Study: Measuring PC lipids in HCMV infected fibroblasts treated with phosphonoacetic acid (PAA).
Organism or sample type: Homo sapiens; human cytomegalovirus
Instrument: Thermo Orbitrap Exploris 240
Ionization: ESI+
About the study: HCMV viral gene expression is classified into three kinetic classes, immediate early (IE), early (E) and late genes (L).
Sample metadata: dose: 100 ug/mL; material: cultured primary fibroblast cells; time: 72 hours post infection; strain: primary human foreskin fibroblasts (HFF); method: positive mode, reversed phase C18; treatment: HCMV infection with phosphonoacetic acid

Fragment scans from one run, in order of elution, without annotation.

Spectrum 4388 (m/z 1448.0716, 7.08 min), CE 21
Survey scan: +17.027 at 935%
over 20%: 184.0732; 732.5532; 1448.0735 | up to 20%: 733.5568

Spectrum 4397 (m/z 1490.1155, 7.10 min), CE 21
over 20%: 184.0731; 1490.1132 | up to 20%: 732.5533; 758.5689; 1198.7976

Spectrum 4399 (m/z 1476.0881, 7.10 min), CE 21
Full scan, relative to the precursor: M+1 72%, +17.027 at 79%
over 20%: 1476.0905 | up to 20%: 476.3132; 732.5544; 744.5516; 754.5341; 758.5706; 759.5724; 760.4858; 1109.8135; 1110.3146

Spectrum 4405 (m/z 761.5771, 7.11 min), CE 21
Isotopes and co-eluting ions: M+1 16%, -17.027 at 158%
over 20%: 184.0732; 185.0769; 761.5786 | up to 20%: 186.0777; 577.5187; 621.4846

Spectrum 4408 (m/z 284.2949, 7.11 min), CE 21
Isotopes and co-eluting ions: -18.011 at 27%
over 20%: 284.2946 | up to 20%: 284.0562

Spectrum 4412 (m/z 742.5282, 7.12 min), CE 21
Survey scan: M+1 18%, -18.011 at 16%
over 20%: 601.5095; 742.5294 | up to 20%: 184.0733; 313.2737; 314.2770; 315.2798; 559.4691; 599.5021; 600.5064; 683.4597

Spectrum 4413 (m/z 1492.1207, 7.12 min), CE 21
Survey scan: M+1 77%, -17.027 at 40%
over 20%: 184.0732; 1492.1232 | up to 20%: 185.0769; 732.5539; 733.5568; 734.5599; 754.5360; 758.5695; 759.5727; 760.5746

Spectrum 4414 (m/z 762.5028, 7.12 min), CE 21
over 20%: 184.0732; 577.5185; 621.4845; 762.5093 | up to 20%: 164.0083; 185.0770; 186.0774; 578.5217; 599.5020; 719.4617

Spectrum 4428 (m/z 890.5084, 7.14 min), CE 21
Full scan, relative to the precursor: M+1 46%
over 20%: 571.4692; 695.4615; 754.5352; 890.5112 | up to 20%: 146.9818; 549.4872; 630.5521; 631.5651; 755.5376

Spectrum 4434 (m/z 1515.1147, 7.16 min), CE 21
over 20%: 184.0732; 758.5693 | up to 20%: 754.5359; 759.5730

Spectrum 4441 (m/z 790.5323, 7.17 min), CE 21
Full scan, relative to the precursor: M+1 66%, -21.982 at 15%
over 20%: 605.5495; 649.5186; 790.5427 | up to 20%: 95.0855; 184.0733; 203.0850; 265.2527; 339.2894; 606.5539; 650.5230

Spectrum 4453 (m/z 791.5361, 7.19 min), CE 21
over 20%: 606.5532; 650.5220 | up to 20%: 95.0855; 605.5500; 649.5193

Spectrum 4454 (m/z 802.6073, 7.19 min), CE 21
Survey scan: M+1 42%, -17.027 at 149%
over 20%: 184.0735; 413.2667; 617.5499 | up to 20%: 102.1278; 192.0026; 476.3155; 603.5334; 618.5486; 619.5272; 758.5716

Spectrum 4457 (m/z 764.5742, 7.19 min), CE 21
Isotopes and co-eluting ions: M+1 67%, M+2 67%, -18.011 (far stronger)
over 20%: 102.1277; 184.0734; 579.5309; 623.5020 | up to 20%: 120.9662; 164.0084; 578.5224; 601.5150; 624.5061; 721.4777

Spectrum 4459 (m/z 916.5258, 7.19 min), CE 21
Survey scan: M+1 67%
over 20%: 597.4849; 721.4771; 780.5511; 916.5255 | up to 20%: 146.9817; 575.5017; 781.5566

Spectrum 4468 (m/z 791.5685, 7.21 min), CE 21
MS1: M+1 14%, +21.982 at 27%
over 20%: 606.5528; 650.5217 | up to 20%: 605.5493; 607.5568

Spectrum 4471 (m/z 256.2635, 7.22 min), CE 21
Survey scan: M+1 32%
over 20%: 256.2632 | up to 20%: 194.0093

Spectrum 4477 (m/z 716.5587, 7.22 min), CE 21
over 20%: 184.0732; 575.5029; 716.5543 | up to 20%: 576.5074

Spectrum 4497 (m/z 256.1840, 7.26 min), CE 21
over 20%: 256.1841 | up to 20%: 88.0758; 194.0093

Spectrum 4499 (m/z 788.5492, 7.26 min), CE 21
over 20%: 164.0082; 184.0732; 603.5341; 647.5001; 745.4774 | up to 20%: 120.9660; 339.2882; 604.5368; 625.5178; 648.5035

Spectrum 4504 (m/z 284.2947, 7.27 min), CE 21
over 20%: 284.2946 | up to 20%: 88.0756

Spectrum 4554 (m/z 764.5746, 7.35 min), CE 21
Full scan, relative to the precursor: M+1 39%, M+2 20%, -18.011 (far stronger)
over 20%: 102.1277; 764.5856 | up to 20%: 164.0084; 184.0732; 579.5283; 623.5006

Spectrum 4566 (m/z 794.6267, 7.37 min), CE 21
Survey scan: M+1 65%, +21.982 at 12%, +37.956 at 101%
over 20%: 184.0732; 794.6381 | up to 20%: 86.0964; 146.9818; 611.5005; 735.4930

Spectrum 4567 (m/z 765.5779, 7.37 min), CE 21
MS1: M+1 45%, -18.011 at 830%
over 20%: 102.1277; 765.5810 | up to 20%: 103.1310; 184.0732; 625.5185

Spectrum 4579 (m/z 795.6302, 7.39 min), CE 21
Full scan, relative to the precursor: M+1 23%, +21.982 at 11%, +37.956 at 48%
over 20%: 184.0733; 795.6406 | up to 20%: 86.0964; 146.9818; 185.0770; 612.5035; 736.4985

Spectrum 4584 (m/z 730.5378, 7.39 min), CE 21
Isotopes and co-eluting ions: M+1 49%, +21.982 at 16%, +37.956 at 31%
over 20%: 184.0732; 589.5185; 730.5323

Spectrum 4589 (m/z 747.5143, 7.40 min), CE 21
over 20%: 184.0732 | up to 20%: 185.0769; 704.4705; 747.5101

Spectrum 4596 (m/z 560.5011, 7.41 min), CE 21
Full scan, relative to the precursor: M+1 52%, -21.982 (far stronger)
over 20%: 560.5007

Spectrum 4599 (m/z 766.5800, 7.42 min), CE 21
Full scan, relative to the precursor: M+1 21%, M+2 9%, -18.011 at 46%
over 20%: 102.1276; 103.1310; 184.0732; 766.5810 | up to 20%: 625.5180

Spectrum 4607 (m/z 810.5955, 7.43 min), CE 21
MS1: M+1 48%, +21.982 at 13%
over 20%: 184.0732; 810.5993 | up to 20%: 185.0770

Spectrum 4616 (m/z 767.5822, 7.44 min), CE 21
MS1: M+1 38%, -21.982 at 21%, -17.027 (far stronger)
over 20%: 102.1277; 184.0733; 767.5810 | up to 20%: 103.1310; 185.0772; 203.0855; 626.5224; 627.5348

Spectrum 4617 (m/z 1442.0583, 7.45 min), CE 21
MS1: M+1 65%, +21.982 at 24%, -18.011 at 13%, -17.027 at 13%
over 20%: 361.2737; 577.5188; 1442.0577 | up to 20%: 184.0734; 364.2614; 578.5235; 583.5081; 718.5299; 724.5276

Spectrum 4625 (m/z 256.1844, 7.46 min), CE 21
over 20%: 256.1841 | up to 20%: 88.0756; 194.0092

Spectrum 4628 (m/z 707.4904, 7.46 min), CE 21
over 20%: 184.0733; 707.4892 | up to 20%: 185.0770; 566.5225

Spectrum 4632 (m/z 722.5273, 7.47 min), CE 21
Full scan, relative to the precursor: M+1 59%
over 20%: 551.3280; 607.3911; 663.4532; 722.5259 | up to 20%: 146.9818; 184.0735; 495.2652; 599.5009; 664.4577; 679.4664

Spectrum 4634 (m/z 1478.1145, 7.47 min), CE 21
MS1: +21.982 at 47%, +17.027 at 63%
over 20%: 184.0732; 760.5844 | up to 20%: 718.5740; 761.5877

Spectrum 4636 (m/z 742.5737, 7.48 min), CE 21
over 20%: 184.0733; 601.5184; 742.5691 | up to 20%: 313.2737; 341.3048; 602.5207

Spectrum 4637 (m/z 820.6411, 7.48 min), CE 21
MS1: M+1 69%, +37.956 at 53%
over 20%: 184.0732; 820.6462

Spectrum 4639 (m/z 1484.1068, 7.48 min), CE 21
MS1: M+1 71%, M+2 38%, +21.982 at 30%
over 20%: 184.0733; 760.5847; 1484.0952 | up to 20%: 734.5698; 740.5159; 761.5891; 766.5323

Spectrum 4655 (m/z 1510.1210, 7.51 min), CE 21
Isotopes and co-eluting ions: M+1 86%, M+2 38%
over 20%: 184.0732; 760.5845; 1510.1218 | up to 20%: 761.5881; 766.5342

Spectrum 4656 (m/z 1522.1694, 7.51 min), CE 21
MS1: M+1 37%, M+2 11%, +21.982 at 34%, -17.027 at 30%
over 20%: 184.0731; 1522.1707 | up to 20%: 185.0769; 186.0777; 760.5846; 761.5880; 762.5908; 763.5941

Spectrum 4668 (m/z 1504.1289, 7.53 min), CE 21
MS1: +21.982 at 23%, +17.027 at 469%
over 20%: 184.0732; 760.5847; 761.5882 | up to 20%: 185.0770

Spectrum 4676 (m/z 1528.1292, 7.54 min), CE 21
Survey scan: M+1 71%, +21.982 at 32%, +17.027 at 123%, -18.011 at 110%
over 20%: 184.0732; 760.5845; 761.5881 | up to 20%: 185.0769; 768.5900; 782.5668; 783.5695; 784.5790; 785.5849; 786.5994

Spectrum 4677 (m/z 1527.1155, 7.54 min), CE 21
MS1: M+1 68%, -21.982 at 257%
over 20%: 184.0733; 723.4932; 782.5675; 783.5707; 1527.1199 | up to 20%: 577.5195; 599.5007; 600.5038; 724.4964; 760.5851

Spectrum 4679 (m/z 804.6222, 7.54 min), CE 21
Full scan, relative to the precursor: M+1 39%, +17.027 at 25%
over 20%: 184.0732; 413.2669; 414.2699; 605.5493; 619.5649 | up to 20%: 142.1589; 146.9814; 504.3449; 745.4785; 760.5886

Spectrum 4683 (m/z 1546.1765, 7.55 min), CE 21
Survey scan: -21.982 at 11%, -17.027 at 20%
over 20%: 184.0732 | up to 20%: 185.0768; 760.5847; 761.5881; 786.6003; 787.6037; 1546.1805

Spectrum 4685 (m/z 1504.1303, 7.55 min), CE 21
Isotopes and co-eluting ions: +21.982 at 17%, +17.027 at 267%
over 20%: 184.0733; 761.5883; 762.5915 | up to 20%: 185.0770; 186.0781; 760.5851; 763.5947

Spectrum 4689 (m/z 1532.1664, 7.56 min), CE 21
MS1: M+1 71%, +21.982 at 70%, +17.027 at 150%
over 20%: 184.0732; 787.6030; 1532.1561 | up to 20%: 185.0769; 723.4920; 760.5843; 782.5671; 786.5994; 788.5167; 788.6080

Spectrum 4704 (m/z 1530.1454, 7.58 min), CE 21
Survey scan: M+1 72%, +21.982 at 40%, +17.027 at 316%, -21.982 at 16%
over 20%: 184.0732; 786.6002; 1530.1558 | up to 20%: 185.0770; 760.5846; 761.5883; 762.5911; 787.6035

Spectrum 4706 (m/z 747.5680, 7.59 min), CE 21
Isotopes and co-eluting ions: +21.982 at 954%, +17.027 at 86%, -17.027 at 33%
over 20%: 184.0732; 606.5439; 747.5692 | up to 20%: 185.0768; 604.5369; 605.5408; 649.5153

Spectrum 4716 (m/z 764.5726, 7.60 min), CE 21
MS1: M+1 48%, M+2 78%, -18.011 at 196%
over 20%: 102.1277; 184.0733; 185.0770; 186.0777 | up to 20%: 187.0811

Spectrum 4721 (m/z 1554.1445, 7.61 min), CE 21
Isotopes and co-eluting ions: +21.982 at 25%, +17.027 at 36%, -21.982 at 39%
over 20%: 184.0732; 786.6000; 1554.1605 | up to 20%: 760.5851; 787.6033; 809.5865

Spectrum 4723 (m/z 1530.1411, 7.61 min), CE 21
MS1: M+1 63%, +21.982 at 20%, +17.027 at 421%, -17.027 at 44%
over 20%: 184.0733; 786.6002; 787.6035 | up to 20%: 185.0770; 760.5848; 761.5885; 762.5914; 782.5682

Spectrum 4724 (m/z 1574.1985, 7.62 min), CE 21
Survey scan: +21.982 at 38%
over 20%: 184.0732; 1574.2010 | up to 20%: 185.0769; 786.6002; 787.6036; 788.6066; 808.5820

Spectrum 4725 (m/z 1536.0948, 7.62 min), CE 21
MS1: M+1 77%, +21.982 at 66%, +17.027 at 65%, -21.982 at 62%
over 20%: 184.0733; 627.5344; 786.6005; 1536.1027 | up to 20%: 341.3049; 628.5382; 760.5834; 768.5502; 787.6050; 791.5382

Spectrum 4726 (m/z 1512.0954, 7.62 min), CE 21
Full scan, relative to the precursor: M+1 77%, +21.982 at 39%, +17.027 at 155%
over 20%: 184.0734; 603.5344; 627.5345; 786.6006; 1512.1023 | up to 20%: 341.3052; 744.5555; 760.5850; 761.5876; 768.5504

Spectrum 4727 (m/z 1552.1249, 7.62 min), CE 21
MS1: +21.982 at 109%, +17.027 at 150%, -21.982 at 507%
over 20%: 184.0733; 783.5701; 808.5823; 1552.1323 | up to 20%: 625.5165; 724.4963; 749.5087; 760.5847; 782.5674; 784.5792

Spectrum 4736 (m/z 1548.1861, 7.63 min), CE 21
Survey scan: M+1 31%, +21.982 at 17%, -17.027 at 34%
over 20%: 184.0732 | up to 20%: 185.0768; 186.0776; 761.5871; 762.5905; 782.5665; 786.5995; 787.6035; 788.6062; 1548.1892

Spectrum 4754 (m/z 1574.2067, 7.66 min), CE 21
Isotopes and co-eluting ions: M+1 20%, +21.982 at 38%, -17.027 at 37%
over 20%: 184.0732; 1574.2012 | up to 20%: 185.0770; 786.6003; 787.6033; 788.6064; 808.5818

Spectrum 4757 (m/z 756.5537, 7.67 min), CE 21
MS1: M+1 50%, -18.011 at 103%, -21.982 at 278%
over 20%: 184.0733; 615.5343; 756.5480 | up to 20%: 146.9818; 327.2890; 341.3051; 502.2900; 573.4839; 616.5376; 697.4754

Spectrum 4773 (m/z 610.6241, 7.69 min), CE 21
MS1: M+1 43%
over 20%: 74.0964; 281.2950; 282.2790; 299.3055; 355.0697; 537.5347; 610.6239 | up to 20%: 221.0841; 299.0613; 356.0702

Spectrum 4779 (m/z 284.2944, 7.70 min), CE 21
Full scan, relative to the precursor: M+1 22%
over 20%: 284.2946 | up to 20%: 284.0562

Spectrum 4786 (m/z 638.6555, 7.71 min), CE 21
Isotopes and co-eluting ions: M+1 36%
over 20%: 102.1276; 103.1310 | up to 20%: 300.3091; 538.5384; 539.5415

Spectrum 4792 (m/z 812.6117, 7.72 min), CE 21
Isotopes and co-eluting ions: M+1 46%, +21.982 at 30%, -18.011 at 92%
over 20%: 184.0732; 812.6139 | up to 20%: 185.0770

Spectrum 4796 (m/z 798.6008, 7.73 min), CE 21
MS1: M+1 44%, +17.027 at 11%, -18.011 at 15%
over 20%: 184.0732; 798.6077 | up to 20%: 86.0964; 162.9557; 739.4639

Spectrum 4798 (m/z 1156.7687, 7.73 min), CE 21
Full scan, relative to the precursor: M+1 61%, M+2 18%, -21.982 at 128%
over 20%: 1156.7686 | up to 20%: 994.7170

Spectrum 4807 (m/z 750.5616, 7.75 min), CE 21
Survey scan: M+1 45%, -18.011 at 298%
over 20%: 88.1120; 750.5532 | up to 20%: 146.9818; 184.0734; 185.0773; 361.2738; 364.2608; 387.2894; 626.5199; 707.4935

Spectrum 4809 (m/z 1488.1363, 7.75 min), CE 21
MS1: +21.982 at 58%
over 20%: 184.0734; 786.6002; 787.6042 | up to 20%: 185.0768; 788.6074

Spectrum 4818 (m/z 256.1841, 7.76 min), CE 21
over 20%: 256.1841 | up to 20%: 88.0757; 102.0912; 194.0092

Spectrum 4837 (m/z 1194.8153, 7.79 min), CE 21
over 20%: 563.2269; 564.2305; 619.2896; 620.2930; 675.3528; 676.3553; 729.2889; 730.2936; 731.4144; 732.4169

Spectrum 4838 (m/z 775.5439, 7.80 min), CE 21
over 20%: 184.0732 | up to 20%: 185.0769; 732.5034

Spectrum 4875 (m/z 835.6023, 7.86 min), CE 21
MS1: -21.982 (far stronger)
over 20%: 184.0732; 652.5345; 835.6022 | up to 20%: 146.9818; 185.0767; 630.5538; 651.5322; 748.4917; 776.5283

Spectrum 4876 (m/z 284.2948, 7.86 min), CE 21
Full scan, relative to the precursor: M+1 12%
over 20%: 284.2946 | up to 20%: 284.0565

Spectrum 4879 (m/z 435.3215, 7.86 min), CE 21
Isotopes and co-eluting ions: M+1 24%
over 20%: 122.9316; 155.9229; 258.7107; 269.0068; 435.3251

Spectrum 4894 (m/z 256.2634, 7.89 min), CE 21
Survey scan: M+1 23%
over 20%: 256.2633 | up to 20%: 194.0092

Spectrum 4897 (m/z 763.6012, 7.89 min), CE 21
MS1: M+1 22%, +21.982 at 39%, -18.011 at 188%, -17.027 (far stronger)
over 20%: 184.0732; 763.6021 | up to 20%: 102.1277; 185.0769; 186.0775

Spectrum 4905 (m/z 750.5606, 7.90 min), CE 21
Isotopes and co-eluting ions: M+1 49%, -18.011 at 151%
over 20%: 88.1121; 750.5513 | up to 20%: 164.0085; 184.0733; 185.0770; 186.0776; 607.5571; 608.5594; 609.5678; 707.4991

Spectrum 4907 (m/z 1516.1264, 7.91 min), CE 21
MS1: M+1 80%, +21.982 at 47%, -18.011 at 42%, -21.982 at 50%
over 20%: 184.0733; 341.3051; 605.5501; 606.5538; 629.5499; 630.5534; 770.5587 | up to 20%: 768.5506; 769.5536; 1516.1349

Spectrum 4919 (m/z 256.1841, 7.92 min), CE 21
over 20%: 256.1841 | up to 20%: 194.0092

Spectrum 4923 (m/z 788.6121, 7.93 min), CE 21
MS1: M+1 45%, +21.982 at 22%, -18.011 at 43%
over 20%: 184.0732; 788.6146 | up to 20%: 185.0769

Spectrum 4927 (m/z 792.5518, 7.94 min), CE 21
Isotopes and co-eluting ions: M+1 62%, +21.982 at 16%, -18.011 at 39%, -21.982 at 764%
over 20%: 651.5317; 792.5459 | up to 20%: 120.9661; 164.0084; 184.0733; 606.5548; 607.5571; 629.5497; 733.5130; 749.5088

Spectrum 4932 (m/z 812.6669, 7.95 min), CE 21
over 20%: 184.0732 | up to 20%: 185.0770

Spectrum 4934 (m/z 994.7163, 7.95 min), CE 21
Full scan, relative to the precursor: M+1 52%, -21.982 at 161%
over 20%: 994.7156

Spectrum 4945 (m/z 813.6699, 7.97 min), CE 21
over 20%: 184.0732 | up to 20%: 185.0770

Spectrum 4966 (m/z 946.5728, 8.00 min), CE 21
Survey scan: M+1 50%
over 20%: 627.5315; 751.5239; 810.5978; 946.5737 | up to 20%: 146.9817; 605.5499; 811.6003

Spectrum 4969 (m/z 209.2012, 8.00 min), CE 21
over 20%: 209.2011 | up to 20%: 135.0803; 149.0233; 167.0337

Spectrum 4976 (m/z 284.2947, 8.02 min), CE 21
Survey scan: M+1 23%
over 20%: 284.2946 | up to 20%: 284.0557

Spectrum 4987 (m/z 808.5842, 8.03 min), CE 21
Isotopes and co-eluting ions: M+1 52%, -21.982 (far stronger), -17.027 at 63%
over 20%: 184.0733; 625.5157; 808.5762 | up to 20%: 86.0964; 146.9818; 603.5338; 625.5704; 667.5522; 749.5010; 749.5623

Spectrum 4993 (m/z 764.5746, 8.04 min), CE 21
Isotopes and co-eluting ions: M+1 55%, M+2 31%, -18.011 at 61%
over 20%: 102.1276; 764.5718 | up to 20%: 184.0733; 185.0769

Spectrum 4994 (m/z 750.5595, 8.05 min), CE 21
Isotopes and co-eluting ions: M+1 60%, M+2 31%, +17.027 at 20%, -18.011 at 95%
over 20%: 88.1120; 750.5566 | up to 20%: 146.9814; 184.0732; 627.5311

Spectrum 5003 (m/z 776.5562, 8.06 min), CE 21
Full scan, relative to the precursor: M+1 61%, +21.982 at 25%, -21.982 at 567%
over 20%: 184.0732; 733.5137; 776.5481 | up to 20%: 120.9660; 164.0083; 185.0769; 279.2681; 493.2681; 613.5544; 635.5355

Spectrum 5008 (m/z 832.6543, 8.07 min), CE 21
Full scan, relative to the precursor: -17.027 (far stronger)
over 20%: 184.0732; 355.0700; 649.5128; 650.5838; 774.5778 | up to 20%: 146.9820; 221.0848; 299.0610; 647.5974; 773.5083

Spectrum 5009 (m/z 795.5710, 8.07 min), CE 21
over 20%: 184.0733 | up to 20%: 86.0965; 120.9662; 164.0083; 185.0769; 632.5691; 654.5507; 655.5651; 736.5335; 752.5289

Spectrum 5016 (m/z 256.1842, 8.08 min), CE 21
over 20%: 256.1840 | up to 20%: 88.0756; 194.0092

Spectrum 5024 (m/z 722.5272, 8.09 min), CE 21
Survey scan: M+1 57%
over 20%: 184.0733; 551.3275; 607.3909; 663.4533; 722.5266 | up to 20%: 185.0764; 495.2644; 608.3942; 663.5215; 664.4553

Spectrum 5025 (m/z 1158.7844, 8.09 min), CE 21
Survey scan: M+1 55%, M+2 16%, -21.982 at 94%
over 20%: 1158.7834 | up to 20%: 996.7311

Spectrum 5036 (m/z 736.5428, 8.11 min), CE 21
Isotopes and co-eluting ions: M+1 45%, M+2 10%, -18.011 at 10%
over 20%: 736.5406 | up to 20%: 184.0732; 185.0768; 186.0781; 353.1059; 376.2840; 495.2663; 551.3282; 607.3904; 663.4533

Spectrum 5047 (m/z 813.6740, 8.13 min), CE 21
over 20%: 184.0731 | up to 20%: 185.0768

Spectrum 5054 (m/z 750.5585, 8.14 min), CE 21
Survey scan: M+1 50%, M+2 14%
over 20%: 88.1120; 89.1154 | up to 20%: 164.0084; 709.5135

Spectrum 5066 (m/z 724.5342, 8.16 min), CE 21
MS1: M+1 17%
over 20%: 609.3973; 665.4601; 724.5332 | up to 20%: 495.2666; 496.2685; 497.2726; 552.3318; 553.3348; 608.3939; 664.4569
